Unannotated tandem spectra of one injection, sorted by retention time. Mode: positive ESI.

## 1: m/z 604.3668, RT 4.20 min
102.0684:12 124.0784:14 133.0851:100 134.0884:12 155.0986:33 175.0949:17 177.1115:91 199.1259:34 221.1382:58 243.1501:51 265.1642:36 309.1913:12 319.1669:13 601.8524:14

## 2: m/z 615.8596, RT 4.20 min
102.0676:18 133.0856:100 134.0897:24 166.0877:19 175.0985:21 177.1113:58 221.1395:52 232.1287:35 243.1493:23 254.1431:27 276.1536:17 353.2154:20 612.8849:17 613.3881:23

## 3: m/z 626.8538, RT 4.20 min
102.0686:14 133.0859:100 144.0755:13 155.0978:15 177.1117:92 199.1249:36 221.1380:68 243.1500:34 265.1632:36 287.1784:15 309.1892:19 623.8719:33 624.3727:29 626.8513:30

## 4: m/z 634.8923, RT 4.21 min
102.0665:21 124.0790:12 133.0860:100 144.0764:9 177.1125:60 210.1137:11 221.1374:26 230.1519:10 254.1434:10 265.1624:16 276.1547:13 295.6914:11 397.2417:12 634.8985:29

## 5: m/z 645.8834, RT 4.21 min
133.0858:61 144.0751:24 177.1118:41 221.1362:16 232.1283:10 265.1638:9 634.8929:25 635.3930:29 635.9017:10 637.3687:23 637.8726:13 643.4062:93 643.9081:87 645.8851:100

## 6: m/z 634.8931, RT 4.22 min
102.0672:12 117.0918:16 124.0804:21 131.0689:15 133.0859:100 155.0990:12 166.0851:14 177.1116:67 210.1167:14 221.1392:41 232.1308:20 265.1637:19 295.6875:23 634.8912:34

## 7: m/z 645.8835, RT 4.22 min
102.0667:24 124.0798:39 133.0851:100 144.0762:20 177.1124:75 221.1383:47 243.1500:19 265.1634:21 634.8922:21 635.3934:26 637.3716:25 643.4039:49 643.9066:54 645.8812:93

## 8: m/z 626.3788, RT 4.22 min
102.0661:36 124.0817:15 133.0850:74 155.0972:29 177.1106:100 199.1249:29 221.1372:34 243.1504:36 265.1653:16 276.1551:14 309.1869:16 371.2252:21 397.2469:17 623.8744:20

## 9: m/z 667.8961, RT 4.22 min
124.0812:13 131.0715:9 133.0860:46 144.0768:21 166.0893:10 177.1120:27 221.1378:10 656.9070:21 657.4064:20 659.3777:17 660.3845:8 665.4172:81 665.9213:65 667.8957:100

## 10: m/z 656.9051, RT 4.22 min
102.0661:24 124.0798:18 133.0862:100 144.0768:21 177.1123:100 199.1275:17 221.1378:54 232.1255:18 254.1450:25 276.1526:41 309.1901:18 317.7079:18 353.2173:18 656.9067:56

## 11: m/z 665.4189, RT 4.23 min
102.0686:16 133.0858:78 144.0782:14 155.0993:10 166.0908:12 177.1114:42 221.1367:18 265.1660:13 656.9048:48 657.4049:17 657.9056:13 659.3798:20 659.8858:12 665.4185:100

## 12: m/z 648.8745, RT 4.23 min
124.0806:22 133.0857:89 166.0867:15 177.1112:100 199.1259:28 221.1390:72 243.1509:37 265.1662:37 287.1761:19 333.0606:23 645.8840:25 646.3870:29 646.8881:18 648.8773:47

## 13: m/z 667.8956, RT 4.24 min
133.0843:100 144.0764:26 146.0930:15 177.1114:59 188.1026:13 199.1268:17 221.1370:44 243.1486:39 265.1641:31 309.1896:13 659.3829:21 665.4153:36 665.9224:23 667.8943:72

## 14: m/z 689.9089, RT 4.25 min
102.0668:15 124.0786:12 133.0854:100 144.0775:24 177.1114:25 221.1370:16 243.1525:10 678.9169:21 679.4217:17 679.9127:16 681.3972:13 687.4309:43 687.9349:42 689.9089:78

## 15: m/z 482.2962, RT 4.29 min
102.0668:20 133.0866:76 146.0942:27 155.0993:35 166.0897:15 168.1042:21 177.1121:100 178.1145:12 188.1013:29 199.1256:35 221.1391:76 232.1293:16 243.1524:22 309.1912:13

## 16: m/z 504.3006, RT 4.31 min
124.0800:21 133.0866:87 144.0777:15 146.0932:21 155.0984:37 166.0862:19 177.1111:100 178.1157:20 188.0998:19 199.1248:52 221.1387:71 243.1507:14 279.1713:12 287.1775:13

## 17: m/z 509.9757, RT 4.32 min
102.0652:32 133.0850:58 146.0939:12 155.0985:28 166.0909:13 177.1117:100 199.1238:45 221.1384:66 232.1264:22 243.1520:21 265.1635:14 369.2401:22 387.2523:40 388.2538:13

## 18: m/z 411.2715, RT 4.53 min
288.1306:7 376.2972:8 379.1748:5 409.2603:8 411.2740:100

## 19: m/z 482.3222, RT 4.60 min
109.0989:5 110.0707:32 133.0989:5 147.1152:5 153.1292:4 156.0781:10 185.1362:5 277.2202:5 375.2591:4 409.3072:4 436.3188:5 480.3080:5 480.3628:16 482.3219:100

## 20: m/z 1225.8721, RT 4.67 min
337.2524:14 355.2667:92 356.2679:77 357.2693:10 373.2770:100 374.2781:78 375.2799:10 391.2846:48 392.2877:15 799.5721:15 800.5750:9 817.5844:88 818.5882:80 819.5894:43

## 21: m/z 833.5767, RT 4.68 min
337.2506:7 353.2461:9 355.2630:100 356.2664:22 371.2581:9 373.2726:38 374.2769:10 391.2838:10 424.3053:7 426.3215:32 427.2649:6 427.3228:10 632.4119:6 817.5800:11

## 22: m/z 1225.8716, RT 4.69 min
337.2524:6 355.2655:97 356.2671:40 357.2696:5 373.2761:100 374.2774:44 375.2795:5 391.2847:21 392.2880:6 799.5723:11 800.5750:7 817.5851:70 818.5873:60 819.5884:13

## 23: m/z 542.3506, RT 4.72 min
159.1153:12 163.1470:11 171.1188:12 187.1475:16 213.1605:13 239.1777:12 253.1931:10 399.2684:13 489.3163:10 506.3273:10 524.3428:16 525.3442:11 540.3334:11 542.3502:100

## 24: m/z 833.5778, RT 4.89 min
271.1669:9 353.2472:90 354.2504:20 355.2592:10 371.2573:100 372.2597:29 373.2690:10 389.2677:33 390.2689:10 407.2790:51 408.2818:19 425.2887:78 426.2940:21 427.2985:7

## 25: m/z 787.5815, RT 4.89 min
211.1471:2 245.1897:3 273.1830:5 295.1909:3 341.2448:3 344.2565:12 345.2607:2 355.2528:3 361.2853:57 362.2866:13 379.2943:100 380.2984:30 381.3022:6 391.2939:2

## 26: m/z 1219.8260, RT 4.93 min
271.1700:10 335.2379:26 336.2404:6 353.2503:98 354.2517:45 355.2566:6 371.2598:86 372.2625:21 389.2715:100 390.2727:39 407.2797:10 813.5548:92 814.5582:74 815.5587:24

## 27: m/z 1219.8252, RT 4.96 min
271.1677:6 335.2370:8 353.2480:72 354.2511:21 371.2583:43 372.2610:13 389.2694:91 390.2729:26 407.2792:100 407.3637:13 408.2834:29 813.5527:70 814.5555:44 815.5616:13

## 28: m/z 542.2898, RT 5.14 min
103.0388:4 144.0772:6 145.1050:7 162.1127:100 163.1156:6 339.1725:8 469.2902:4 483.2122:9 485.2106:5 497.2523:4 525.3240:5 542.2885:21

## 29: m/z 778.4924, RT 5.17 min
119.0874:3 122.0272:7 132.0100:3 133.0991:5 151.0779:3 189.1626:11 190.1685:5 193.1190:3 231.1759:4 310.1810:14 324.1971:8 370.2047:100 371.2074:23 372.2033:11

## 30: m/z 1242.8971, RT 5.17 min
355.2632:46 356.2662:9 373.2743:100 374.2784:29 391.2843:11 426.3221:69 427.3258:15 431.2769:12 817.5822:24 818.5856:12 834.6102:71 835.6135:43 836.6143:10 839.5626:7

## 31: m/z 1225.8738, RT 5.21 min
337.2519:7 355.2670:93 356.2679:69 357.2702:7 373.2776:96 373.9097:7 374.2789:84 375.2805:13 391.2848:23 799.5708:8 817.5857:100 818.5889:87 819.5905:57 820.5917:8

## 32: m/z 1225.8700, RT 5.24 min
337.2523:2 355.2630:62 356.2657:14 357.2662:1 373.2740:100 374.2760:21 375.2805:3 391.2817:4 392.2858:1 799.5731:1 800.5739:1 817.5826:43 818.5829:25 819.5862:9

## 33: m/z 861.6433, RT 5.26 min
355.2633:75 373.2745:52 381.3150:100 382.3186:26 399.3252:62 400.3287:24 414.2981:23 417.3357:59 418.3378:28 435.3483:14 450.3208:21 453.3568:24 843.6312:15 861.6428:37

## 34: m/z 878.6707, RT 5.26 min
355.2621:45 356.2629:15 373.2713:23 381.3150:71 382.3192:21 399.3247:88 400.3287:24 417.3337:55 418.3401:18 470.3841:100 471.3866:30 475.3384:18 861.6442:32 862.6491:16

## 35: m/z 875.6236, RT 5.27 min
343.2629:14 355.2616:63 363.3040:15 373.2753:18 381.3141:69 382.3195:21 399.3249:93 400.3276:24 414.2967:17 417.3336:80 418.3393:16 453.3535:16 470.3835:100 861.6422:46

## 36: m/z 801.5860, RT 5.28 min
213.1620:5 245.1518:7 259.1717:4 337.2555:7 355.2629:100 356.2661:28 357.2748:6 373.2734:76 374.2755:27 391.2834:21 392.2869:5 393.2585:8 395.2755:7 409.2961:5

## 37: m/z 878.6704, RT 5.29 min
325.2525:67 343.2636:51 355.2607:56 381.3153:81 382.3170:28 399.3261:57 417.3361:55 418.3363:26 453.3584:70 454.3592:29 470.3846:100 475.3366:33 861.6467:58 863.6495:22

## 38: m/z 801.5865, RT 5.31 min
213.1632:4 245.1550:5 325.2505:7 337.2508:6 355.2626:100 356.2659:26 357.2760:7 373.2736:75 374.2769:18 391.2821:15 395.2759:6 410.3278:6 453.3534:4 454.3580:5

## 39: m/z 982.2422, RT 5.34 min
243.2101:2 339.2683:8 357.2808:100 358.2833:40 359.2859:5 375.2889:15 376.2925:3 589.4457:4 589.9475:3 749.5699:4 767.5806:5 785.5925:10 786.0946:7 786.5951:6

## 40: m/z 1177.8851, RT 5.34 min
243.2103:2 339.2670:5 357.2805:100 358.2825:31 359.2846:4 375.2901:19 376.2925:4 749.5716:7 750.5736:4 767.5826:7 768.5851:4 785.5914:11 786.0947:4 786.5952:7

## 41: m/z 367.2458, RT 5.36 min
189.1276:3 209.1349:3 365.3175:11 367.2460:100

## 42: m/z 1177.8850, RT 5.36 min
161.1389:5 189.1658:5 195.1344:6 339.2683:7 355.2579:6 357.2780:100 358.2816:31 373.2801:5 375.2910:26 749.5720:17 767.5770:5 768.5766:7 785.5933:9 786.5892:6

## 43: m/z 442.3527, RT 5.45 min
107.0815:4 121.0994:5 136.1182:7 144.1030:7 147.1156:6 151.0759:7 255.1563:8 351.2144:4 423.1470:5 423.3983:10 424.4017:6 440.3384:8 442.3533:100

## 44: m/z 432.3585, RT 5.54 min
95.0621:7 112.0856:8 119.0852:5 145.1020:6 199.1458:4 318.2932:6 357.2914:6 391.2820:4 401.3124:5 403.3343:6 415.3301:8 416.2735:4 430.3127:4 432.3580:100

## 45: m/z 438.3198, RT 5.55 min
114.0592:21 119.0829:29 142.0858:100 143.0891:24 159.1132:44 162.1118:28 173.1288:29 247.1713:21 338.2687:31 356.2559:27 365.2940:30 403.2990:36 420.3484:38 435.3554:28

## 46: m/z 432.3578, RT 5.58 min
109.1052:9 112.0872:10 121.1017:12 133.0638:12 138.0593:7 245.2253:10 318.2967:18 356.2675:8 374.2742:13 401.3126:7 403.3358:10 415.3354:18 430.3550:8 432.3561:100

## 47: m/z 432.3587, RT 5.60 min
109.0990:10 112.0848:10 117.0661:10 137.0917:10 145.1049:11 161.1322:13 187.1458:13 318.3016:13 357.2829:16 381.3088:10 401.3173:16 403.3338:16 416.2825:11 432.3583:100

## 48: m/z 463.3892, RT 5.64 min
128.0726:5 128.1047:6 169.1328:9 183.1179:4 183.1544:5 187.1421:33 304.2980:12 363.3391:8 377.3532:5 378.3595:6 405.3464:8 444.3299:10 445.3309:6 463.3883:100

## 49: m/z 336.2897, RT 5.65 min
110.0712:6 278.2541:5 336.2894:100

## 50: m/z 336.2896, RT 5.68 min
119.0841:3 135.1148:5 278.2475:8 336.2892:100

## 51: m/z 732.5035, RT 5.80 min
282.2778:9 283.2830:3 300.2920:18 301.2944:4 307.2566:2 318.3005:100 319.3027:16 320.3047:2 362.2640:5 375.2533:2 391.2428:9 392.2560:3 437.1901:3 732.5127:4

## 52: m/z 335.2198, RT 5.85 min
242.2095:3 298.2754:4 335.2198:100

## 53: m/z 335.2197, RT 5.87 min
121.0991:4 132.0883:4 149.1314:6 280.2347:3 320.2531:3 335.2192:100

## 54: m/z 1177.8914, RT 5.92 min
339.2692:30 357.2811:100 357.9099:27 358.2854:72 359.2862:21 375.2905:68 376.2932:14 393.3008:15 749.5729:15 750.5759:8 767.5836:12 785.5956:67 786.6001:62 787.6019:45

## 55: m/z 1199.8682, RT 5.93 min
357.2782:6 358.2818:2 415.2833:100 416.2860:23 417.2876:3 433.2928:18 434.2948:4 807.5768:27 808.5796:11 809.5807:4

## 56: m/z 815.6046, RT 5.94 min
227.1428:4 259.1689:4 319.2421:4 337.2524:10 357.2782:5 369.2802:100 370.2826:27 371.2851:3 387.2906:70 388.2932:16 405.3005:18 406.3030:5 423.3102:9 815.6036:3

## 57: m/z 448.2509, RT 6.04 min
112.0209:9 132.0096:13 161.1305:8 166.0518:9 192.0278:12 366.2981:13 367.3029:10 410.3173:17 417.3418:7 428.3192:21 430.2964:21 431.3060:8 445.3207:8 448.2507:100

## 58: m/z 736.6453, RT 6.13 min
211.2065:2 252.2696:8 253.2671:3 264.2689:6 265.2515:2 282.2792:100 283.2817:18 284.2829:3 286.2673:1 300.2903:76 301.2917:15 302.2955:4 447.2365:1 736.6470:4

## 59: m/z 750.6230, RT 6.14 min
252.2664:8 264.2641:3 265.2501:4 265.2776:6 282.2781:100 283.2813:18 300.2889:98 301.2938:22 302.3006:5 337.2567:4 365.3204:3 395.2801:3 438.3450:3 750.6199:6

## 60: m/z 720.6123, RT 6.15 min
211.2075:4 252.2677:6 264.2676:3 282.1982:3 282.2787:100 283.2818:23 284.2903:3 300.2897:67 301.2935:22 302.2944:2 349.1951:2 377.2624:2 395.2713:2 720.6129:3

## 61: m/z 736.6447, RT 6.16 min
213.1623:2 252.2671:9 253.2676:3 264.2703:3 265.2709:2 282.2784:100 283.2830:20 300.2881:60 301.2901:10 302.2969:5 349.1978:16 349.2866:3 350.1998:4 368.3091:2

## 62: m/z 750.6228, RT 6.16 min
95.0869:2 109.1010:2 252.2667:8 253.2714:4 264.2665:5 265.2486:3 282.2787:100 283.2821:25 284.2840:4 300.2899:78 301.2919:23 302.2980:2 367.3137:2 750.6273:4

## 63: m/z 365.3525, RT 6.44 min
150.0630:4 362.3060:7 363.2640:5 363.3087:10 365.3517:100

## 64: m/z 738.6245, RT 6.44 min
221.1377:4 240.2704:4 266.2816:3 267.2856:3 282.2796:7 284.2967:33 285.2979:17 302.3050:100 303.3084:24 304.3161:6 330.2966:5 738.6183:5

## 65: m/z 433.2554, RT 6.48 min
121.0632:9 151.0726:3 159.1151:3 180.0993:5 254.2563:3 331.2220:5 335.2322:5 379.2835:3 395.2899:4 431.2424:7 433.2555:100

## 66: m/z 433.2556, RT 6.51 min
121.0641:13 122.0701:8 135.1142:3 148.0599:7 151.0770:9 180.1051:4 312.2869:3 329.2057:5 353.2095:4 373.2347:4 412.3022:7 431.2416:58 433.2545:100

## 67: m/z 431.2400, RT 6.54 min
95.0865:17 110.0652:17 121.0644:31 145.1009:22 148.0620:31 148.1171:16 151.0753:22 254.2496:26 325.1452:17 369.2738:28 397.3065:22 412.3068:19 429.2653:16 431.2398:100

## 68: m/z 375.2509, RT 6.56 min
149.1290:8 159.1142:5 161.1338:5 165.0902:9 185.1321:5 337.2541:8 355.2634:12 357.2783:5 358.2768:7 373.3178:5 375.2498:100

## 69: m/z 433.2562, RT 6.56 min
121.0645:7 148.0660:4 255.1754:5 370.2929:3 373.2313:5 413.3058:3 431.2445:8 433.2553:100

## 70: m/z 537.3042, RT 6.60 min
145.0609:4 537.3036:100

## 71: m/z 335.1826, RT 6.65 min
151.0894:4 296.1534:4 320.2932:19 331.2231:4 333.1988:8 335.1820:100

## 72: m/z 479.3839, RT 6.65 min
98.0953:10 99.0959:6 128.1130:8 201.1247:24 308.2948:100 309.2953:34 433.3728:8 479.3808:45

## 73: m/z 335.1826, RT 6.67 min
149.1094:5 303.2736:4 333.2038:6 335.1840:100

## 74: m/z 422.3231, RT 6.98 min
122.0595:29 136.0764:23 175.1422:14 245.0507:23 401.3496:73 402.3571:63 402.4515:15 403.3663:95 404.3686:38 419.3612:36 420.2440:14 420.2789:16 420.3683:41 422.3223:100

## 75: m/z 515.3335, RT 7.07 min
106.0498:8 119.0832:6 127.1213:6 139.0483:7 161.1348:11 163.1480:6 175.1482:10 245.2235:9 263.2366:12 337.2738:14 497.3242:9 498.3243:6 513.3062:15 515.3342:100

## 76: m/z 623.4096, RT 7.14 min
144.9829:9 165.0906:100 166.0941:18 179.0455:7 413.9741:8 415.9693:7 427.3562:41 428.3581:17 457.9803:8 539.2701:8 539.9965:10 558.0112:13 621.2698:7 623.4143:11

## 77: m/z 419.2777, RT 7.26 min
108.0436:3 120.0808:7 122.0600:5 150.0908:5 166.0860:7 328.2640:3 370.3099:30 371.3135:9 372.3130:2 387.3380:96 388.3401:29 389.3416:3 402.2995:3 419.2782:100

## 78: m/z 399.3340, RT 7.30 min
117.0690:25 118.0847:26 131.0490:34 137.0593:40 145.0644:41 149.0587:100 159.0800:25 163.0748:81 175.0756:27 239.2376:34 326.2627:40 334.3108:23 380.3151:72 399.3354:50

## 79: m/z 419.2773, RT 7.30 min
110.0597:1 122.0595:5 124.0760:2 138.0913:2 150.0902:3 152.1069:2 328.2622:2 370.3103:24 371.3125:8 372.3145:2 387.3378:100 388.3403:19 389.3435:2 419.2770:56

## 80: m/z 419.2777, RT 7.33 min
110.0606:2 122.0602:2 124.0759:2 150.0926:2 178.1209:2 328.2642:1 370.3102:12 371.3139:4 387.3369:35 388.3385:10 389.3416:3 417.2697:5 417.3390:2 419.2774:100

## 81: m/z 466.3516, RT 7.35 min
110.0602:4 128.0707:35 129.0733:5 146.0807:20 188.0917:55 189.0935:6 192.0705:3 241.1908:4 292.2999:4 327.2901:7 328.3026:3 406.3257:4 464.3141:7 466.3515:100

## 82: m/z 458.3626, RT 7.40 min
103.0543:4 119.0847:2 121.0383:7 121.0650:100 122.0675:12 133.1018:3 139.0500:33 162.0924:4 180.1013:65 181.1043:6 187.1428:2 203.1792:2 440.3530:4 458.3615:72

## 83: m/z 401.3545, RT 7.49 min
110.0599:3 119.0831:4 122.0601:3 131.0525:3 161.0567:3 216.1377:3 218.1525:4 283.2606:8 328.2668:3 361.1717:4 383.3382:3 384.3253:8 385.3278:4 401.3529:100

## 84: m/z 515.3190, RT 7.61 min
185.0404:4 515.3182:100

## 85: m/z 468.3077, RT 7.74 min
128.1084:5 140.0698:7 188.0658:9 465.3821:7 468.3077:100

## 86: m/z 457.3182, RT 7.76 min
109.1076:3 121.0634:3 137.0459:100 138.0476:4 457.3178:96

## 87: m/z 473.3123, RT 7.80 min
110.0330:11 136.0125:9 149.1365:3 153.0413:100 154.0246:15 154.0451:15 155.0237:4 303.2686:20 304.2734:10 357.2312:4 441.3373:4 470.3254:4 471.3404:6 473.3119:76

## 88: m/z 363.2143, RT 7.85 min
302.1460:3 345.3248:14 361.2728:5 363.2137:100

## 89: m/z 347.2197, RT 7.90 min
120.0810:59 121.0810:10 135.0558:10 136.0736:5 166.0861:53 167.0239:9 205.0719:7 236.0331:11 345.2014:8 347.2196:100

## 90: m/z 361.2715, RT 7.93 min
141.0676:7 148.1209:6 163.0786:6 359.2597:7 359.2997:8 361.2711:100

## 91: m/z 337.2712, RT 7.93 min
109.0983:10 117.0705:6 147.1187:6 157.0979:10 159.1192:5 185.1354:6 203.1876:6 231.2100:11 285.2545:8 335.2585:8 337.2695:100

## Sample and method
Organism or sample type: Homo sapiens
Instrument: maXis
Study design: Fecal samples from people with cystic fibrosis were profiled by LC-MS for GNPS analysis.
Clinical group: cystic fibrosis
Material: feces
Dataset: CF Fecal study
